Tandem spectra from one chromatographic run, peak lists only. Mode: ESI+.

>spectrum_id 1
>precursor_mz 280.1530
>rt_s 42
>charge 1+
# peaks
mz 55.0550 abund 5
mz 63.0611 abund 3
mz 63.0943 abund 3
mz 70.0659 abund 4
mz 84.0815 abund 6
mz 101.0603 abund 9
mz 116.0707 abund 6
mz 120.0814 abund 7
mz 148.1123 abund 5
mz 149.0834 abund 7
mz 164.0703 abund 8
mz 180.0659 abund 7
mz 180.1022 abund 6
mz 200.0713 abund 5
mz 234.1112 abund 9
mz 262.1095 abund 13
mz 271.0362 abund 6
mz 280.1552 abund 100
$$$$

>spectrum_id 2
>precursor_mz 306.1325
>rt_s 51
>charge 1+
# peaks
mz 58.0658 abund 15
mz 72.0815 abund 15
mz 75.9790 abund 5
mz 84.0815 abund 6
mz 110.8749 abund 6
mz 129.1022 abund 11
mz 175.0990 abund 8
mz 181.9344 abund 7
mz 192.1022 abund 7
mz 288.1230 abund 13
mz 306.1344 abund 100
$$$$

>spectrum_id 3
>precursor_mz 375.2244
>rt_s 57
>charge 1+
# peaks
mz 64.9247 abund 5
mz 70.0656 abund 5
mz 84.0814 abund 12
mz 130.8352 abund 6
mz 147.9062 abund 6
mz 327.6971 abund 7
mz 375.2251 abund 100
$$$$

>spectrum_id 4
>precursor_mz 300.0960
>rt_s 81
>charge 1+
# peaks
mz 70.0659 abund 11
mz 81.0341 abund 9
mz 84.0813 abund 9
mz 116.0716 abund 4
mz 182.1234 abund 4
mz 265.1164 abund 5
mz 282.1335 abund 5
mz 300.0946 abund 100
$$$$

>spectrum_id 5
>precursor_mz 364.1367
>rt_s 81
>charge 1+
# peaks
mz 124.1051 abund 7
mz 195.9809 abund 7
mz 278.1594 abund 8
mz 309.2631 abund 13
mz 364.1380 abund 100
$$$$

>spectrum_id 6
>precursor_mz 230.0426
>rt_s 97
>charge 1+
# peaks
mz 64.9704 abund 4
mz 70.0658 abund 5
mz 85.0244 abund 5
mz 121.0649 abund 11
mz 129.8233 abund 4
mz 140.9778 abund 4
mz 144.1023 abund 6
mz 148.0878 abund 5
mz 193.8564 abund 4
mz 212.1288 abund 10
mz 230.0427 abund 100
$$$$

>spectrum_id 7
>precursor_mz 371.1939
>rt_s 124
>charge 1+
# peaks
mz 70.0658 abund 17
mz 72.0816 abund 7
mz 84.0456 abund 5
mz 84.0816 abund 11
mz 86.0971 abund 13
mz 96.0331 abund 5
mz 98.8765 abund 5
mz 108.9482 abund 6
mz 129.1029 abund 8
mz 184.1754 abund 5
mz 309.3195 abund 10
mz 371.1954 abund 100
$$$$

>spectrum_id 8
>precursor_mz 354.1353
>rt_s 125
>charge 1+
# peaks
mz 70.0657 abund 11
mz 74.9808 abund 5
mz 81.0339 abund 5
mz 84.0812 abund 14
mz 86.0970 abund 15
mz 87.9614 abund 5
mz 116.0714 abund 8
mz 130.0858 abund 5
mz 136.0759 abund 11
mz 237.8105 abund 6
mz 259.8413 abund 6
mz 280.0822 abund 6
mz 295.1203 abund 12
mz 336.1237 abund 16
mz 354.1322 abund 100
$$$$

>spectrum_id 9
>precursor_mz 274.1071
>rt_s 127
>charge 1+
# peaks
mz 72.0814 abund 9
mz 84.0814 abund 20
mz 86.0971 abund 10
mz 103.0546 abund 8
mz 108.0453 abund 8
mz 111.9971 abund 6
mz 144.0107 abund 6
mz 167.0148 abund 7
mz 193.8381 abund 7
mz 218.0841 abund 7
mz 256.0966 abund 8
mz 274.1076 abund 100
$$$$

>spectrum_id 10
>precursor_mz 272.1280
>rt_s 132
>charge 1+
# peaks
mz 55.0553 abund 4
mz 70.0658 abund 5
mz 84.0815 abund 6
mz 86.0971 abund 6
mz 90.0917 abund 3
mz 120.0816 abund 3
mz 129.1024 abund 3
mz 136.0757 abund 6
mz 168.1029 abund 4
mz 182.0964 abund 5
mz 183.1000 abund 8
mz 187.8057 abund 3
mz 224.8993 abund 3
mz 226.0853 abund 3
mz 254.0805 abund 4
mz 257.1061 abund 3
mz 272.1281 abund 100
$$$$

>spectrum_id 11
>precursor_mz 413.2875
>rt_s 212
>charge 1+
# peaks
mz 57.9918 abund 6
mz 70.0658 abund 13
mz 81.0341 abund 10
mz 83.0859 abund 7
mz 86.0971 abund 8
mz 109.1015 abund 7
mz 121.0287 abund 17
mz 126.0915 abund 10
mz 288.1227 abund 20
mz 413.2900 abund 100
$$$$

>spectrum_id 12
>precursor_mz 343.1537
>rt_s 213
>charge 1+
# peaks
mz 70.0659 abund 6
mz 71.8798 abund 5
mz 95.0859 abund 8
mz 123.0445 abund 7
mz 137.0597 abund 9
mz 145.1017 abund 6
mz 147.0440 abund 13
mz 182.0565 abund 5
mz 197.1301 abund 6
mz 237.1275 abund 10
mz 283.0979 abund 10
mz 297.1147 abund 6
mz 307.2417 abund 10
mz 309.2320 abund 8
mz 314.1080 abund 5
mz 325.1062 abund 10
mz 343.1555 abund 100
$$$$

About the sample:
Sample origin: Homo sapiens
Mass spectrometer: Q Exactive
Study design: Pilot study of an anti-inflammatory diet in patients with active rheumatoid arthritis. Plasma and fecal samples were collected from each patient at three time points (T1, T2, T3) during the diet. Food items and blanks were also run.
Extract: methanol-water (1:1)
Time: visit T2
Material: feces
Clinical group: rheumatoid arthritis
Method: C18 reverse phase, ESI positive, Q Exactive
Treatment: anti-inflammatory diet
Data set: Pilot Anti-inflammatory Diet in Rheumatoid Arthritis Patients with Active Disease
Keywords: rheumatoid arthritis, diet
